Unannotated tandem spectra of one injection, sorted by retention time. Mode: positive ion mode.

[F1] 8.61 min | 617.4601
M/Z | Height
393.9760 | 1.0
455.9859 | 0.9
475.9993 | 1.1
477.9879 | 1.8
540.0063 | 4.6
558.0178 | 1.6
583.3732 | 7.4
583.8786 | 5.5
584.3761 | 2.0
617.4598 | 100.0

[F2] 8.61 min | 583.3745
M/Z | Height
311.2930 | 3.4
312.2954 | 0.7
583.3735 | 100.0

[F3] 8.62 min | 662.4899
M/Z | Height
190.9214 | 26.8
200.9521 | 81.9
208.8868 | 28.4
216.9283 | 29.9
264.9312 | 29.9
326.8976 | 28.4
337.3120 | 39.2
637.0718 | 28.0
659.4272 | 76.5
662.4882 | 100.0

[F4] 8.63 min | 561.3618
M/Z | Height
90.9763 | 0.7
158.9645 | 1.0
218.9186 | 0.6
226.9484 | 0.7
311.2957 | 4.8
559.1232 | 0.8
559.5096 | 0.9
561.3602 | 100.0

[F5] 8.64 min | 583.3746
M/Z | Height
184.8901 | 3.0
226.9497 | 4.2
580.8840 | 3.3
581.3643 | 3.1
583.3747 | 100.0

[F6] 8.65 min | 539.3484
M/Z | Height
200.9514 | 2.6
311.2948 | 2.9
312.2931 | 1.0
539.3476 | 100.0

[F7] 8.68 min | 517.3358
M/Z | Height
128.9509 | 1.0
184.8862 | 1.3
200.9509 | 0.7
311.2950 | 2.2
515.3984 | 0.6
517.3351 | 100.0

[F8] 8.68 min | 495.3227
M/Z | Height
90.9760 | 1.9
158.9638 | 4.0
184.8895 | 1.8
226.8766 | 1.0
311.2933 | 2.1
312.2917 | 1.1
495.3219 | 100.0

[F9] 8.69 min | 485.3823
M/Z | Height
158.9651 | 1.8
184.8883 | 1.7
228.2341 | 3.6
311.2946 | 11.0
312.2983 | 1.7
485.3819 | 100.0

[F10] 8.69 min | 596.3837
M/Z | Height
184.8869 | 1.9
200.9516 | 4.5
216.9237 | 1.3
312.3313 | 0.8
336.9318 | 0.9
337.3153 | 1.5
338.3086 | 0.8
340.3603 | 0.9
495.3236 | 2.6
596.3817 | 100.0

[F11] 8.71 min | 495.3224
M/Z | Height
90.9732 | 9.1
158.9627 | 4.8
184.8869 | 9.2
226.9479 | 4.6
311.2921 | 5.2
495.3209 | 100.0

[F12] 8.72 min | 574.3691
M/Z | Height
200.9514 | 1.6
337.3091 | 1.4
419.2246 | 0.8
550.7313 | 0.9
574.3700 | 100.0

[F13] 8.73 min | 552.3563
M/Z | Height
184.8870 | 1.3
216.9212 | 0.9
337.3092 | 1.3
338.3223 | 0.8
550.6268 | 7.1
552.3561 | 100.0

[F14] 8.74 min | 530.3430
M/Z | Height
64.9770 | 0.5
128.9531 | 0.5
158.9640 | 0.7
200.9534 | 2.3
337.3116 | 1.1
338.3160 | 0.5
530.3427 | 100.0

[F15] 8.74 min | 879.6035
M/Z | Height
158.9624 | 0.5
200.9531 | 0.9
226.9491 | 0.8
877.5840 | 0.5
879.6033 | 100.0

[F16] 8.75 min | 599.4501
M/Z | Height
200.9506 | 17.0
226.9512 | 3.8
311.2979 | 4.3
530.3447 | 9.5
530.8403 | 6.0
596.3752 | 6.0
596.5936 | 4.6
597.3847 | 20.9
597.7170 | 8.0
599.4489 | 100.0

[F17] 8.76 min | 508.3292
M/Z | Height
184.8886 | 0.9
283.2590 | 1.3
337.3106 | 1.0
508.3292 | 100.0

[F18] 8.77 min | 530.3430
M/Z | Height
158.9600 | 5.5
190.9235 | 7.7
200.9511 | 17.1
216.9452 | 3.5
226.9469 | 3.1
530.3428 | 100.0

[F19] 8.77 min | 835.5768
M/Z | Height
158.9627 | 0.8
200.9506 | 0.8
226.9507 | 3.0
362.9258 | 1.0
813.8486 | 0.5
832.5240 | 0.7
833.0251 | 0.5
833.5600 | 4.3
835.5759 | 100.0

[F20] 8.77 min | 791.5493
M/Z | Height
789.5342 | 2.4
791.5500 | 100.0

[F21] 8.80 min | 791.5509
M/Z | Height
158.9624 | 1.5
200.9503 | 1.7
226.9501 | 1.5
307.2567 | 1.1
768.8148 | 0.9
769.1373 | 1.1
788.4979 | 1.1
789.3777 | 0.9
789.5342 | 36.1
791.5501 | 100.0

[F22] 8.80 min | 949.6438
M/Z | Height
133.0843 | 0.8
158.9629 | 1.9
200.9526 | 1.4
226.9508 | 3.8
336.9286 | 1.5
404.9153 | 1.3
472.9057 | 2.2
540.8891 | 1.1
949.6450 | 100.0

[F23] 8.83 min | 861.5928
M/Z | Height
158.9630 | 0.6
226.9503 | 1.0
838.1792 | 0.6
861.5925 | 100.0

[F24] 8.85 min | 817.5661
M/Z | Height
226.9502 | 0.6
817.5671 | 100.0

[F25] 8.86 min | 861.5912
M/Z | Height
158.9631 | 3.7
200.9515 | 5.3
226.9527 | 7.8
796.5246 | 3.1
837.5192 | 3.7
837.8618 | 7.1
838.1795 | 3.3
857.8483 | 2.8
859.5278 | 2.9
861.5936 | 100.0

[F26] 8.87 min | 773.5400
M/Z | Height
226.9513 | 1.0
771.5193 | 0.6
773.5402 | 100.0

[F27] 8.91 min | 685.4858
M/Z | Height
216.9226 | 0.9
226.9520 | 1.3
683.4309 | 0.8
685.4877 | 100.0

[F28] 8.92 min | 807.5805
M/Z | Height
158.9630 | 3.7
200.9504 | 7.5
216.9220 | 4.0
226.9489 | 5.7
336.9277 | 2.5
774.5101 | 2.7
783.5001 | 2.9
783.8206 | 4.6
784.1573 | 2.6
807.5807 | 100.0

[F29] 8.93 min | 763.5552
M/Z | Height
158.9623 | 0.8
216.9214 | 1.1
226.9521 | 2.5
352.8957 | 0.8
730.4827 | 2.2
730.9803 | 1.9
731.4876 | 0.9
739.4583 | 0.9
739.7939 | 0.6
763.5547 | 100.0

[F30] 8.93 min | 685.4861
M/Z | Height
90.9760 | 8.4
200.9513 | 8.0
216.9217 | 11.1
218.9184 | 6.0
226.9521 | 11.0
227.2016 | 4.4
353.2831 | 5.8
620.4001 | 4.6
683.4428 | 8.4
685.4852 | 100.0

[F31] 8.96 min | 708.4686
M/Z | Height
174.9534 | 2.4
200.9509 | 8.8
226.9523 | 4.4
310.8346 | 2.9
336.9243 | 2.6
705.4502 | 3.9
705.7712 | 3.1
706.4532 | 6.2
706.9413 | 2.4
708.4706 | 100.0

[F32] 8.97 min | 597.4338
M/Z | Height
64.9757 | 5.7
90.9749 | 6.4
128.9481 | 5.3
190.9207 | 13.4
200.9509 | 34.8
326.9032 | 4.5
595.3968 | 6.0
595.8745 | 5.2
597.4357 | 100.0

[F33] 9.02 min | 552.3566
M/Z | Height
158.9646 | 16.8
184.8880 | 9.7
216.9216 | 29.9
226.9497 | 10.2
242.8496 | 10.7
549.3420 | 9.3
550.6309 | 100.0
552.3536 | 51.6

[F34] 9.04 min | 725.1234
M/Z | Height
216.9196 | 5.1
252.8772 | 3.2
307.2652 | 3.5
625.3770 | 4.9
625.7107 | 10.7
626.0385 | 5.1
680.7587 | 4.0
681.0941 | 5.8
681.4295 | 3.6
725.1201 | 100.0

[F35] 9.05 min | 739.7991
M/Z | Height
200.9515 | 25.8
216.9186 | 6.1
226.9464 | 7.2
336.9268 | 9.5
404.9150 | 6.9
695.4312 | 13.9
695.7714 | 20.1
696.1063 | 11.1
737.4988 | 9.2
739.7966 | 100.0

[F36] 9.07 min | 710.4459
M/Z | Height
158.9614 | 5.3
200.9512 | 10.3
497.3465 | 7.8
541.3750 | 5.1
611.0316 | 4.8
706.9532 | 10.6
707.4623 | 17.5
707.9657 | 6.8
708.4691 | 26.6
710.4455 | 100.0

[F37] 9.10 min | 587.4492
M/Z | Height
158.9643 | 2.7
184.8901 | 4.2
200.9510 | 2.9
587.4487 | 100.0

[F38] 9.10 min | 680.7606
M/Z | Height
158.9638 | 10.8
200.9499 | 27.2
216.9218 | 11.2
226.9476 | 7.4
453.3181 | 6.0
497.3436 | 6.5
541.3678 | 10.3
581.3404 | 13.6
581.6812 | 5.8
680.7632 | 100.0

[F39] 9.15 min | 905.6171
M/Z | Height
158.9613 | 3.1
226.9503 | 8.7
362.9250 | 3.5
430.9198 | 2.7
877.5605 | 5.5
878.0716 | 3.3
878.5699 | 1.3
901.5887 | 3.8
902.1005 | 1.8
905.6180 | 100.0

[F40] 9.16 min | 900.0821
M/Z | Height
158.9621 | 3.5
200.9532 | 4.0
216.9247 | 3.3
226.9505 | 11.2
420.8897 | 2.2
750.4586 | 6.5
750.9584 | 5.0
833.5427 | 3.5
834.5374 | 2.4
900.0828 | 100.0

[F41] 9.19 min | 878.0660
M/Z | Height
200.9489 | 17.4
216.9264 | 8.8
226.9500 | 28.9
336.9252 | 16.0
472.9001 | 8.2
812.0243 | 8.1
840.5470 | 8.1
841.0480 | 9.0
841.5575 | 9.8
878.0695 | 100.0

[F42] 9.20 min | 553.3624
M/Z | Height
80.9445 | 5.2
90.9742 | 4.0
158.9638 | 11.1
184.8872 | 4.9
216.9209 | 3.7
226.9500 | 6.7
550.6313 | 29.7
551.6329 | 13.4
553.3631 | 100.0

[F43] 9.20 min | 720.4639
M/Z | Height
174.9555 | 2.3
200.9512 | 3.9
226.9499 | 2.4
227.1982 | 2.4
242.9433 | 2.4
310.9256 | 3.0
320.8616 | 2.8
378.9155 | 3.3
718.7841 | 15.0
720.4626 | 100.0

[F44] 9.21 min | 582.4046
M/Z | Height
184.8883 | 6.9
242.8457 | 2.5
252.8778 | 6.8
253.8797 | 1.8
310.8308 | 2.1
579.3468 | 2.3
582.4027 | 100.0

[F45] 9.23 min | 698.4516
M/Z | Height
158.9638 | 2.2
200.9511 | 1.4
226.9487 | 7.6
227.1992 | 1.8
307.2599 | 0.7
362.9272 | 1.4
661.9086 | 0.8
664.9489 | 1.0
675.4283 | 0.8
698.4504 | 100.0

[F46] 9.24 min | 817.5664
M/Z | Height
158.9625 | 2.4
200.9534 | 1.5
216.9215 | 4.4
226.9496 | 6.9
352.9020 | 2.2
378.9102 | 1.7
752.5081 | 2.2
789.5165 | 1.6
815.4987 | 1.5
817.5674 | 100.0

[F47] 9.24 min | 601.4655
M/Z | Height
64.9778 | 3.1
158.9651 | 4.5
184.8835 | 2.8
200.9513 | 40.7
226.9505 | 17.6
326.8990 | 3.3
598.4079 | 20.5
598.9055 | 12.9
599.3950 | 6.5
601.4669 | 100.0

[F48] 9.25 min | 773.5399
M/Z | Height
158.9642 | 1.2
200.9506 | 1.6
226.9503 | 4.7
362.9278 | 0.8
773.5384 | 100.0

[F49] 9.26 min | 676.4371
M/Z | Height
64.9773 | 0.5
158.9636 | 1.0
200.9511 | 7.6
216.9184 | 0.6
226.9483 | 1.1
227.1984 | 2.4
336.9242 | 1.4
639.9016 | 1.0
674.7565 | 3.9
676.4366 | 100.0

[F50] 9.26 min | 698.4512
M/Z | Height
158.9628 | 19.1
200.9518 | 16.7
226.9510 | 65.3
362.9272 | 9.0
664.4584 | 5.7
674.7558 | 8.8
675.0844 | 8.8
675.4206 | 11.5
695.4504 | 8.9
698.4486 | 100.0

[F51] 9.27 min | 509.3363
M/Z | Height
184.8889 | 38.0
256.2634 | 87.1
283.2626 | 100.0
311.2960 | 21.5

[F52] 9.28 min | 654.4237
M/Z | Height
158.9642 | 0.8
200.9533 | 0.8
226.9540 | 0.5
227.2008 | 3.2
228.2011 | 1.0
654.4244 | 100.0

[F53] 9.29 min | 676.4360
M/Z | Height
158.9636 | 5.6
200.9519 | 49.7
216.9202 | 6.1
226.9502 | 5.6
227.1999 | 3.5
336.9251 | 18.0
656.4179 | 3.0
674.4170 | 3.3
674.7648 | 13.0
676.4377 | 100.0

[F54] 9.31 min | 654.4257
M/Z | Height
158.9646 | 1.3
184.8908 | 0.7
216.9228 | 1.4
226.9509 | 1.8
227.1988 | 2.1
252.8757 | 0.9
346.7852 | 1.1
554.3361 | 0.7
651.9291 | 0.7
654.4246 | 100.0

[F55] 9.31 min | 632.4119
M/Z | Height
158.9632 | 0.7
226.9498 | 1.4
227.2005 | 2.2
228.2014 | 0.6
612.7291 | 0.6
632.4114 | 100.0

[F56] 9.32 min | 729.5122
M/Z | Height
158.9621 | 2.7
200.9509 | 4.2
226.9541 | 4.4
252.8745 | 3.0
320.8657 | 3.4
632.4130 | 5.1
698.4474 | 2.9
727.4716 | 3.5
727.9724 | 4.3
729.5132 | 100.0

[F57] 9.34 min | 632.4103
M/Z | Height
158.9630 | 1.4
226.9499 | 2.6
227.1996 | 1.5
612.0528 | 0.6
612.3851 | 0.7
632.4100 | 100.0

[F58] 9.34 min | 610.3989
M/Z | Height
200.9508 | 3.4
227.1992 | 2.2
610.3970 | 100.0

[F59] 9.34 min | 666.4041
M/Z | Height
158.9620 | 12.0
200.9514 | 38.1
226.9521 | 19.3
311.2922 | 11.6
632.4081 | 100.0
632.9102 | 46.4
633.4153 | 23.7
633.9068 | 8.3
663.4284 | 30.9
664.4431 | 29.9

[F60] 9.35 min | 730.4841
M/Z | Height
200.9485 | 13.5
226.9512 | 18.0
252.8758 | 9.8
264.9285 | 11.3
320.8592 | 14.1
388.8506 | 11.1
610.3964 | 15.6
610.8976 | 9.2
727.4731 | 9.1
730.4832 | 100.0

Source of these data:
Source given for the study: Marine Sediment
MS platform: impact
Extract: 50% methanol
Material: marine reef sediment
Method: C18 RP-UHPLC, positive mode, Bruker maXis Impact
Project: SEED Sediment Samples Dec 2018
Tags: Marine Sediment, Reef, Soil
